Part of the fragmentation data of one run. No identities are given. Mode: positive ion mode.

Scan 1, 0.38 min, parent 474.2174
m/z:
86.097; 132.101; 133.103; 145.049; 200.042; 311.069
I(rel):
437; 1000; 103; 64; 70; 44

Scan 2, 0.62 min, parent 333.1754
m/z:
115.047; 131.001; 138.068; 140.031; 149.012; 157.062; 174.087; 181.071; 182.078; 237.029; 255.036; 270.145; 273.051; 329.078
I(rel):
105; 168; 157; 84; 177; 127; 87; 1000; 106; 130; 164; 72; 333; 72

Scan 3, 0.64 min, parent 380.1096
m/z:
132.101; 138.065; 181.071; 182.074; 203.052; 203.139; 219.018; 221.064; 237.028; 255.039; 273.050; 297.050
I(rel):
55; 98; 633; 61; 1000; 63; 53; 72; 100; 136; 222; 63

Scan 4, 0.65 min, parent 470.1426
m/z:
138.065; 181.071; 182.074; 200.043; 209.049; 237.028; 255.040; 273.050; 279.040; 297.050; 315.062; 399.084; 417.094; 418.096
I(rel):
72; 1000; 104; 114; 62; 66; 94; 176; 71; 153; 70; 85; 272; 46

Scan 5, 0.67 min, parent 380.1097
m/z:
138.065; 181.071; 182.073; 203.052; 204.056; 219.018; 221.063; 237.029; 255.040; 273.050; 297.050
I(rel):
75; 596; 56; 1000; 47; 69; 55; 92; 101; 210; 67

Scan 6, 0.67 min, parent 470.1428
m/z:
138.065; 181.071; 182.074; 200.043; 209.049; 219.017; 237.027; 255.039; 273.049; 279.039; 297.049; 315.060; 399.084; 417.094
I(rel):
50; 1000; 87; 165; 59; 43; 70; 76; 147; 77; 213; 91; 75; 185

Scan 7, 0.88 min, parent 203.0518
m/z:
91.054; 115.053; 117.058; 118.064; 119.067; 130.066; 132.080; 142.064; 143.073; 144.079; 146.060; 159.092; 170.058; 188.069
I(rel):
122; 254; 203; 1000; 53; 162; 248; 262; 489; 511; 808; 122; 199; 160

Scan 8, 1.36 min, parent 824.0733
m/z:
203.052; 204.057; 622.018; 644.012; 645.019
I(rel):
1000; 135; 45; 295; 67

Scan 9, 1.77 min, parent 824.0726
m/z:
203.052; 204.055; 622.029; 644.012; 645.014
I(rel):
1000; 92; 61; 353; 102

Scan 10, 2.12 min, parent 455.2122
m/z:
195.090; 209.089; 237.084; 255.094; 278.145; 306.144; 322.174; 323.172; 350.169; 368.180; 393.209; 411.187; 437.202; 455.211
I(rel):
92; 133; 287; 314; 92; 101; 713; 94; 199; 336; 101; 94; 274; 1000

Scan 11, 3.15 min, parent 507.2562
m/z:
120.081; 121.085; 129.102; 133.061; 157.097; 191.116; 192.119; 205.096; 219.112; 220.115; 232.127; 276.134; 277.136; 347.207
I(rel):
724; 58; 402; 476; 112; 1000; 95; 159; 794; 110; 76; 819; 169; 212

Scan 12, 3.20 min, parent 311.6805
m/z:
84.081; 86.096; 120.081; 129.101; 130.089; 141.103; 147.111; 149.009; 172.075; 183.112; 200.139; 217.095; 221.128; 260.197
I(rel):
168; 146; 1000; 316; 149; 151; 255; 126; 125; 144; 200; 301; 226; 154

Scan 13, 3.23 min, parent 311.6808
m/z:
84.082; 120.080; 129.101; 130.086; 141.102; 147.112; 155.117; 158.097; 176.105; 183.113; 200.138; 217.097; 221.127; 260.197
I(rel):
171; 1000; 183; 264; 145; 287; 201; 126; 141; 128; 212; 280; 235; 126

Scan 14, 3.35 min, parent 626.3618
m/z:
541.010; 622.030; 623.031; 624.034; 626.365
I(rel):
109; 47; 1000; 318; 169

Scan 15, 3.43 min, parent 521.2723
m/z:
120.080; 130.064; 143.117; 175.086; 217.096; 219.111; 234.122; 235.127; 245.090; 262.118; 274.117; 316.130; 333.155; 334.154
I(rel):
307; 181; 185; 174; 272; 157; 1000; 226; 293; 998; 310; 148; 841; 196

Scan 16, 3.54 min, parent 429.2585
m/z:
86.096; 129.103; 130.087; 143.118; 147.112; 157.095; 159.112; 185.091; 187.107; 201.123; 226.155; 244.165; 245.169; 331.198
I(rel):
743; 143; 151; 224; 374; 144; 731; 121; 305; 119; 177; 1000; 119; 590

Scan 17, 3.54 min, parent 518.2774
m/z:
86.096; 110.072; 120.081; 133.060; 143.116; 156.076; 157.133; 191.117; 219.112; 227.101; 276.134; 356.144; 361.222; 426.215
I(rel):
245; 170; 682; 479; 493; 327; 189; 936; 913; 187; 1000; 295; 198; 217

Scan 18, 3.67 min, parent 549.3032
m/z:
120.080; 130.063; 171.149; 175.087; 199.143; 217.097; 234.123; 235.126; 262.118; 263.120; 302.150; 344.161; 361.187; 362.188
I(rel):
185; 61; 85; 87; 70; 92; 1000; 157; 474; 91; 81; 66; 388; 79

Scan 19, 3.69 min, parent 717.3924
m/z:
115.088; 185.164; 198.122; 226.119; 280.128; 340.158; 341.149; 391.164; 408.188; 488.213; 489.219; 505.240; 506.243
I(rel):
84; 65; 127; 538; 81; 179; 138; 80; 125; 139; 55; 1000; 262

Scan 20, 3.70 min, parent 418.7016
m/z:
120.080; 129.102; 141.099; 159.076; 166.052; 255.064; 256.067; 257.077; 297.075; 336.168; 354.181
I(rel):
94; 97; 53; 208; 104; 1000; 155; 49; 80; 46; 98

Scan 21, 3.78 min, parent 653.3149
m/z:
86.097; 145.097; 166.087; 173.090; 175.070; 197.127; 203.065; 215.139; 237.121; 316.150; 338.170; 399.187; 417.197; 470.222
I(rel):
793; 637; 458; 674; 321; 440; 693; 410; 344; 812; 304; 1000; 755; 531

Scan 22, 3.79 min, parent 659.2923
m/z:
136.075; 188.091; 206.100; 263.138; 264.143; 285.123; 287.140; 313.118; 315.134; 333.145; 343.125; 351.157; 361.143; 575.252
I(rel):
70; 251; 87; 1000; 106; 334; 81; 190; 288; 289; 124; 140; 80; 125

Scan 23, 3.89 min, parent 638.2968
m/z:
120.081; 129.102; 191.117; 203.051; 205.096; 214.118; 219.112; 247.074; 264.100; 272.122; 276.133; 277.138; 347.207; 375.201
I(rel):
295; 244; 433; 197; 121; 136; 632; 187; 381; 202; 1000; 179; 347; 161

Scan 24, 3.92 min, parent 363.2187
m/z:
86.096; 112.087; 115.087; 129.067; 131.000; 149.007; 157.108; 185.104; 197.128; 239.149; 255.064; 256.068; 272.138; 293.050
I(rel):
216; 83; 111; 139; 106; 72; 88; 89; 336; 209; 1000; 139; 66; 88

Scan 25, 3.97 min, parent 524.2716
m/z:
120.080; 121.083; 132.101; 145.060; 187.143; 215.138; 221.128; 233.149; 249.122; 292.128; 362.207; 375.166; 393.176; 506.261
I(rel):
1000; 92; 73; 86; 61; 73; 103; 332; 142; 166; 70; 77; 104; 62

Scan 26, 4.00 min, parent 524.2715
m/z:
120.080; 121.083; 132.101; 145.060; 177.101; 187.143; 215.138; 221.127; 233.149; 249.122; 292.128; 306.145; 362.207; 393.176
I(rel):
1000; 84; 61; 70; 50; 59; 49; 82; 213; 83; 113; 45; 49; 60

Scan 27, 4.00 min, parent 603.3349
m/z:
86.097; 173.054; 185.163; 187.106; 219.133; 240.133; 258.143; 260.086; 286.139; 287.142; 339.202; 357.213; 385.207; 472.239
I(rel):
406; 164; 107; 123; 225; 68; 212; 84; 1000; 170; 84; 155; 161; 75

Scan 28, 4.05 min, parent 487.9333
m/z:
70.066; 86.097; 120.079; 129.102; 157.133; 169.133; 197.126; 198.122; 226.115; 270.051; 285.075; 286.080; 294.158; 340.159
I(rel):
47; 43; 145; 99; 87; 113; 68; 61; 86; 45; 1000; 143; 49; 63

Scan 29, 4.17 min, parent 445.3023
m/z:
86.096; 120.080; 132.101; 136.077; 155.117; 173.128; 174.131; 183.112; 201.122; 202.126; 245.185; 296.196; 332.220
I(rel):
479; 70; 70; 52; 43; 1000; 91; 167; 434; 51; 268; 76; 45

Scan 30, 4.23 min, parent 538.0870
m/z:
271.059; 272.061; 293.041; 294.046; 345.030; 363.039; 455.092; 497.105; 523.083
I(rel):
406; 84; 1000; 82; 63; 104; 97; 68; 44

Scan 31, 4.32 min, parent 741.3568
m/z:
120.079; 202.081; 228.134; 234.122; 262.118; 313.154; 315.165; 367.161; 412.184; 427.197; 429.209; 559.253; 576.278; 577.276
I(rel):
114; 1000; 296; 234; 217; 178; 419; 165; 143; 113; 377; 157; 264; 108

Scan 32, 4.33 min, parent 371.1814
m/z:
103.055; 115.050; 120.080; 121.083; 129.101; 157.061; 166.086; 174.085; 185.054; 200.137; 202.081; 211.105; 231.127
I(rel):
92; 62; 1000; 90; 40; 119; 107; 109; 86; 58; 312; 58; 44

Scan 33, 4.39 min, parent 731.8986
m/z:
156.076; 173.127; 201.123; 228.133; 267.108; 284.136; 299.169; 314.208; 356.145; 397.217; 428.251; 455.212; 499.288; 568.296
I(rel):
555; 989; 1000; 382; 433; 342; 782; 377; 581; 349; 361; 542; 714; 365

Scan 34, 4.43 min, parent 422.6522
m/z:
120.080; 131.002; 149.012; 203.052; 331.956; 357.137; 377.018
I(rel):
341; 1000; 791; 226; 188; 361; 228

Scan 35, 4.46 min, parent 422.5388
m/z:
98.974; 120.081; 131.002; 149.010; 415.977
I(rel):
250; 250; 1000; 796; 242

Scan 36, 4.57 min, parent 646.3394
m/z:
130.064; 136.075; 159.091; 165.053; 182.080; 185.165; 233.129; 252.133; 261.122; 283.128; 323.207; 351.202; 583.321; 611.319
I(rel):
602; 323; 838; 274; 633; 444; 224; 316; 302; 582; 539; 1000; 213; 380

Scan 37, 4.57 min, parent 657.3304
m/z:
70.067; 86.096; 155.080; 159.091; 182.082; 185.164; 213.160; 323.207; 351.203; 502.729; 503.226; 551.253; 551.756; 552.257
I(rel):
100; 104; 123; 139; 119; 323; 133; 81; 118; 268; 122; 1000; 619; 302

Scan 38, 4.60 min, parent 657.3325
m/z:
70.065; 86.096; 159.092; 173.129; 182.079; 185.165; 213.158; 323.206; 351.198; 502.728; 503.228; 551.255; 551.757; 552.256
I(rel):
82; 168; 132; 85; 100; 381; 127; 147; 132; 219; 116; 1000; 639; 176

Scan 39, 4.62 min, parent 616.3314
m/z:
70.065; 120.081; 187.106; 291.937; 353.955; 393.964; 413.966; 415.972; 455.988; 475.995; 477.989; 540.006; 558.018; 613.344
I(rel):
110; 118; 356; 100; 138; 115; 122; 105; 223; 273; 464; 1000; 356; 111

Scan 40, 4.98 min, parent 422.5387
m/z:
131.001; 149.011; 167.021; 365.108
I(rel):
1000; 564; 345; 256

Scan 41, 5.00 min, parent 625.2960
m/z:
477.989; 540.006; 558.016; 622.029; 623.032
I(rel):
53; 129; 50; 1000; 247

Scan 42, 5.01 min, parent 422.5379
m/z:
98.974; 131.000; 149.011; 167.021; 393.969
I(rel):
275; 874; 1000; 530; 300

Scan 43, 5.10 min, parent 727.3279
m/z:
109.028; 127.039; 139.040; 141.016; 149.131; 169.048; 170.051; 397.310; 425.338; 437.339; 438.342; 455.350; 456.354; 473.368
I(rel):
926; 454; 137; 213; 142; 1000; 123; 121; 203; 322; 137; 387; 132; 192

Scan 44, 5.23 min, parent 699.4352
m/z:
109.029; 229.076; 297.141; 333.189; 351.190; 365.105; 366.108; 367.179; 369.194; 370.202; 385.188; 387.204; 644.012; 699.432
I(rel):
82; 70; 55; 52; 60; 68; 70; 167; 1000; 139; 105; 324; 61; 103

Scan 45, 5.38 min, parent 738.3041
m/z:
109.027; 127.038; 169.048; 347.090; 423.080; 441.085; 461.127; 479.232; 488.232; 488.741; 497.081; 523.124; 557.102; 644.012
I(rel):
746; 318; 933; 531; 760; 274; 235; 762; 890; 248; 845; 1000; 330; 245

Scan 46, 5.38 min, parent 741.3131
m/z:
109.028; 127.040; 145.047; 169.049; 347.097; 423.081; 441.088; 461.128; 479.228; 488.238; 488.739; 497.084; 523.126; 741.312
I(rel):
184; 84; 82; 196; 134; 159; 96; 101; 98; 106; 98; 160; 272; 1000

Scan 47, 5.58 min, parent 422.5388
m/z:
131.001; 149.010; 167.022; 351.957
I(rel):
1000; 818; 213; 265

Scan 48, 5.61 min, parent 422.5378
m/z:
98.974; 112.989; 131.000; 149.011; 167.020; 184.070
I(rel):
238; 281; 897; 1000; 248; 212

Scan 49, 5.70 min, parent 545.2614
m/z:
191.040; 221.049; 252.038; 279.055; 363.059; 381.071; 423.079; 424.081; 441.094; 497.080; 498.086; 499.237; 499.739; 500.245
I(rel):
186; 84; 96; 1000; 122; 117; 501; 88; 183; 473; 98; 448; 339; 92

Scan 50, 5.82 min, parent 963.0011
m/z:
129.052; 141.018; 147.065; 255.066; 423.364; 441.372; 442.374; 491.243; 500.243; 507.132; 508.134; 961.465
I(rel):
209; 136; 171; 184; 285; 142; 159; 139; 192; 1000; 164; 131

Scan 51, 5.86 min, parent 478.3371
m/z:
102.055; 109.102; 224.113; 280.263; 281.267; 298.276; 299.286; 316.284; 317.288; 318.291; 322.270; 358.291; 442.315; 478.338
I(rel):
98; 57; 66; 300; 73; 305; 58; 1000; 299; 73; 50; 64; 55; 212

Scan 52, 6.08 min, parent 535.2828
m/z:
104.107; 129.054; 133.100; 141.017; 145.048; 149.132; 175.149; 177.160; 184.073; 189.162; 203.179; 217.193; 423.363; 518.326
I(rel):
208; 120; 73; 131; 91; 84; 108; 73; 1000; 79; 96; 99; 145; 73

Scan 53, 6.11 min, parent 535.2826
m/z:
85.030; 101.024; 104.107; 129.053; 133.100; 141.018; 147.116; 184.073; 203.178; 217.193; 405.354; 423.361; 518.326; 533.332
I(rel):
102; 72; 344; 86; 95; 201; 73; 1000; 78; 92; 71; 88; 69; 279

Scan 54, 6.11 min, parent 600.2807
m/z:
127.039; 147.116; 261.029; 279.038; 335.032; 425.099; 481.087; 482.086; 483.082; 541.111; 554.253; 563.262; 563.761; 564.264
I(rel):
162; 90; 121; 201; 101; 147; 1000; 196; 79; 87; 69; 278; 321; 73

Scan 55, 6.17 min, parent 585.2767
m/z:
85.029; 107.086; 127.038; 203.179; 249.027; 305.017; 323.026; 451.076; 452.082; 493.084; 511.095; 539.250; 548.258; 548.757
I(rel):
89; 100; 261; 133; 151; 241; 98; 1000; 141; 94; 137; 112; 395; 207

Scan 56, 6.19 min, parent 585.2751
m/z:
127.038; 135.115; 249.027; 305.015; 323.026; 423.368; 451.077; 452.080; 511.098; 539.254; 539.758; 548.257; 548.759; 558.017
I(rel):
280; 137; 150; 202; 163; 88; 1000; 114; 188; 91; 154; 283; 282; 117

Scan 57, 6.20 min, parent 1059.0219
m/z:
101.024; 127.041; 129.055; 145.050; 147.065; 189.166; 217.193; 405.357; 423.362; 424.366; 477.121; 478.127; 933.468
I(rel):
121; 123; 70; 333; 111; 81; 78; 92; 285; 114; 1000; 258; 79

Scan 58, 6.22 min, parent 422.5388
m/z:
131.001; 149.011; 307.493; 376.511
I(rel):
1000; 720; 213; 238

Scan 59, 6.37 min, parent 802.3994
m/z:
220.036; 250.047; 337.274; 338.276; 466.135; 556.303; 557.306
I(rel):
228; 54; 1000; 279; 41; 119; 40

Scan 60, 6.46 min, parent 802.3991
m/z:
140.070; 152.070; 188.091; 220.036; 294.073; 337.273; 338.277; 538.293; 539.296; 556.304; 557.308; 586.316; 604.326; 802.397
I(rel):
98; 192; 87; 88; 81; 875; 205; 197; 67; 1000; 304; 188; 94; 88

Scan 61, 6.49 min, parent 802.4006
m/z:
140.069; 152.069; 188.090; 220.036; 337.273; 338.278; 350.142; 481.238; 538.293; 540.305; 556.306; 557.307; 586.314; 802.396
I(rel):
89; 128; 143; 109; 1000; 317; 121; 91; 179; 115; 810; 311; 115; 128

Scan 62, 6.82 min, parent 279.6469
m/z:
86.097; 104.107; 112.991; 118.920; 125.000; 131.000; 136.932; 154.941; 162.946; 172.951; 180.957; 184.073; 198.968; 216.978
I(rel):
188; 436; 234; 159; 317; 175; 247; 360; 254; 155; 359; 1000; 284; 190

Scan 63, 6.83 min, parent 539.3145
m/z:
104.107; 146.981; 184.073; 337.273; 473.199; 483.249; 484.252; 502.329; 539.314
I(rel):
385; 159; 47; 179; 72; 1000; 156; 86; 56

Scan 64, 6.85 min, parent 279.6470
m/z:
86.097; 104.107; 112.991; 125.000; 131.000; 136.931; 149.008; 154.941; 162.947; 180.957; 184.073; 198.965; 210.967; 216.978
I(rel):
191; 577; 393; 393; 197; 448; 229; 268; 258; 292; 1000; 249; 190; 203

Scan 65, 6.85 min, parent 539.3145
m/z:
86.096; 104.107; 146.981; 184.075; 337.275; 473.197; 483.248; 484.254; 502.330; 537.305; 539.314
I(rel):
42; 357; 179; 48; 220; 49; 1000; 151; 44; 470; 45

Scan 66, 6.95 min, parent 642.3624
m/z:
122.060; 140.070; 152.070; 170.080; 188.091; 206.102; 220.036; 294.074; 339.290; 340.292; 540.309; 558.320; 559.323; 606.344
I(rel):
98; 84; 185; 85; 521; 106; 83; 83; 1000; 238; 120; 362; 113; 85

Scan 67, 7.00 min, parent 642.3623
m/z:
122.060; 140.069; 152.070; 170.081; 184.072; 188.091; 206.102; 220.036; 294.073; 339.290; 340.294; 540.310; 558.319; 559.323
I(rel):
73; 59; 119; 58; 58; 395; 120; 86; 101; 1000; 242; 130; 319; 101

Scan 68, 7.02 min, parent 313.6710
m/z:
104.107; 112.991; 124.999; 131.003; 149.013; 150.038; 162.947; 180.957; 184.072; 198.968; 210.967; 228.977; 277.154; 296.059
I(rel):
486; 266; 205; 312; 146; 124; 160; 240; 1000; 153; 174; 143; 106; 110

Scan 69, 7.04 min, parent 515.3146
m/z:
104.107; 146.981; 184.072; 313.274; 314.277; 459.249; 460.253; 478.326
I(rel):
278; 156; 104; 236; 45; 1000; 150; 53

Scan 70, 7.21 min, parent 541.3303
m/z:
86.098; 104.107; 146.981; 184.073; 339.290; 340.291; 475.214; 485.265; 486.268; 504.346; 539.319; 541.332
I(rel):
62; 404; 171; 53; 203; 42; 41; 1000; 165; 91; 128; 51

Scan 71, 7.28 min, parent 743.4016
m/z:
125.095; 171.102; 184.073; 189.112; 227.128; 277.219; 313.274; 421.235; 422.235; 483.370; 484.373; 485.377
I(rel):
88; 87; 379; 98; 86; 49; 89; 146; 51; 1000; 337; 60

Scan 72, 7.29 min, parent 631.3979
m/z:
184.073; 185.041; 203.053; 317.209; 318.206; 319.214; 337.179; 339.189; 449.290; 450.295; 467.300; 468.302; 629.353
I(rel):
141; 88; 156; 555; 76; 46; 85; 57; 110; 41; 841; 208; 1000

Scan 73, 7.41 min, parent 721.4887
m/z:
184.073; 185.075; 335.220; 353.232; 391.245; 718.464; 719.470; 721.487
I(rel):
515; 29; 31; 52; 25; 43; 233; 1000

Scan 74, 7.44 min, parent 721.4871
m/z:
184.073; 335.218; 353.230; 391.248; 392.247; 409.258; 410.255; 631.406; 718.457; 719.473; 721.489
I(rel):
209; 15; 16; 11; 11; 18; 13; 10; 38; 231; 1000

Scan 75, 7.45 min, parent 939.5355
m/z:
129.055; 141.018; 147.067; 159.028; 177.165; 184.072; 203.179; 405.352; 423.363; 424.365; 449.378; 467.390; 581.386; 599.398
I(rel):
97; 245; 112; 93; 73; 327; 156; 354; 1000; 409; 73; 107; 122; 121

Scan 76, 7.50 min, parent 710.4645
m/z:
184.073; 205.123; 219.138; 301.216; 302.220; 323.198; 347.221; 361.190; 369.204; 707.410
I(rel):
128; 87; 104; 962; 293; 73; 55; 40; 1000; 72

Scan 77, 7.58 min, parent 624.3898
m/z:
477.991; 483.370; 484.373; 540.007; 622.031
I(rel):
48; 207; 59; 115; 1000

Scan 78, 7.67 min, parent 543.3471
m/z:
104.107; 146.981; 341.307; 487.281; 488.284; 506.366
I(rel):
282; 175; 201; 1000; 168; 45

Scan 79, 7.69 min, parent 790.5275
m/z:
184.073; 263.237; 277.217; 306.281; 337.275; 351.253; 491.375; 492.378; 531.408; 532.410; 613.486; 614.490; 631.497; 632.500
I(rel):
148; 81; 245; 86; 169; 109; 1000; 344; 767; 300; 799; 341; 652; 253

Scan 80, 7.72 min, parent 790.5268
m/z:
184.073; 263.237; 277.217; 337.274; 351.254; 491.375; 492.377; 531.407; 532.408; 595.476; 613.485; 614.490; 631.495; 632.499
I(rel):
248; 89; 211; 142; 77; 1000; 280; 558; 217; 78; 606; 287; 488; 167

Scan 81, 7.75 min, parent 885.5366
m/z:
184.073; 239.238; 277.217; 313.275; 467.376; 468.378; 507.407; 508.412; 589.485; 590.490; 607.495; 608.499
I(rel):
79; 40; 97; 103; 1000; 292; 188; 52; 421; 156; 254; 122

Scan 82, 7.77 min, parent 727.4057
m/z:
109.101; 155.106; 173.117; 184.073; 185.075; 313.274; 467.375; 468.378; 469.379
I(rel):
103; 81; 49; 1000; 60; 51; 947; 291; 58

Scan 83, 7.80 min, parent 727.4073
m/z:
109.102; 155.107; 184.073; 239.236; 467.375; 468.378; 469.382; 626.476
I(rel):
88; 98; 540; 59; 1000; 347; 61; 40

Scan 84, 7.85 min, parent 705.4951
m/z:
184.074; 185.075; 351.214; 353.231; 354.236; 375.254; 409.257; 410.259; 702.467; 703.479; 705.495
I(rel):
260; 17; 11; 99; 18; 22; 55; 14; 54; 188; 1000

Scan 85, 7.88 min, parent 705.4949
m/z:
184.073; 185.079; 319.226; 351.215; 353.230; 354.234; 375.249; 409.256; 410.261; 701.466; 701.970; 702.468; 703.478; 705.494
I(rel):
158; 8; 21; 16; 99; 32; 20; 73; 20; 8; 8; 60; 167; 1000

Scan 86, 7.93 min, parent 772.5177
m/z:
135.116; 149.133; 184.073; 261.222; 304.265; 317.248; 335.260; 595.475; 596.478; 597.485; 736.492
I(rel):
41; 43; 81; 95; 65; 110; 53; 1000; 448; 86; 46

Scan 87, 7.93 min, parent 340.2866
m/z:
142.160; 263.239; 280.268; 281.262; 283.263; 284.266; 298.276; 340.284
I(rel):
117; 52; 99; 48; 1000; 82; 242; 95

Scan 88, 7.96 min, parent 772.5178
m/z:
135.117; 184.073; 261.223; 304.265; 317.248; 318.249; 335.259; 595.476; 596.478; 597.483; 610.455; 611.472; 613.486; 736.496
I(rel):
45; 252; 66; 53; 102; 44; 64; 1000; 448; 96; 63; 69; 44; 58

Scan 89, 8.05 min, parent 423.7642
m/z:
125.001; 163.013; 184.072; 247.085; 251.096; 269.108; 287.118; 333.179; 335.189; 351.187; 352.186; 369.195; 387.209; 419.258
I(rel):
321; 306; 459; 225; 202; 586; 579; 380; 256; 915; 218; 1000; 780; 372

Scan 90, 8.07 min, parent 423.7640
m/z:
86.097; 155.009; 163.016; 184.073; 229.076; 247.087; 269.108; 287.118; 333.176; 351.185; 352.190; 369.197; 387.208; 419.257
I(rel):
234; 464; 420; 422; 439; 564; 279; 299; 324; 1000; 218; 715; 861; 256

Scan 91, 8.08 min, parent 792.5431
m/z:
184.073; 277.216; 339.292; 351.254; 491.375; 493.391; 494.393; 531.405; 533.422; 534.425; 615.504; 616.503; 633.512; 634.511
I(rel):
1000; 145; 102; 88; 79; 549; 188; 92; 267; 170; 406; 171; 273; 128

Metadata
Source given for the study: food metagenome
Instrument: maXis
Study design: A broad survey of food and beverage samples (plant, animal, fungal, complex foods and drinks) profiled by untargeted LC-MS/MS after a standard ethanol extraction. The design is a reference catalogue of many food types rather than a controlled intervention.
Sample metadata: method: C18 reverse phase UHPLC, ESI positive, Bruker maXis impact HD; setting: solid material, frozen; material: PowerBar; food category: food_source_complex; extract: ethanol-water (19:1)
Study: GFOP - Food - Beverage - Data set 1
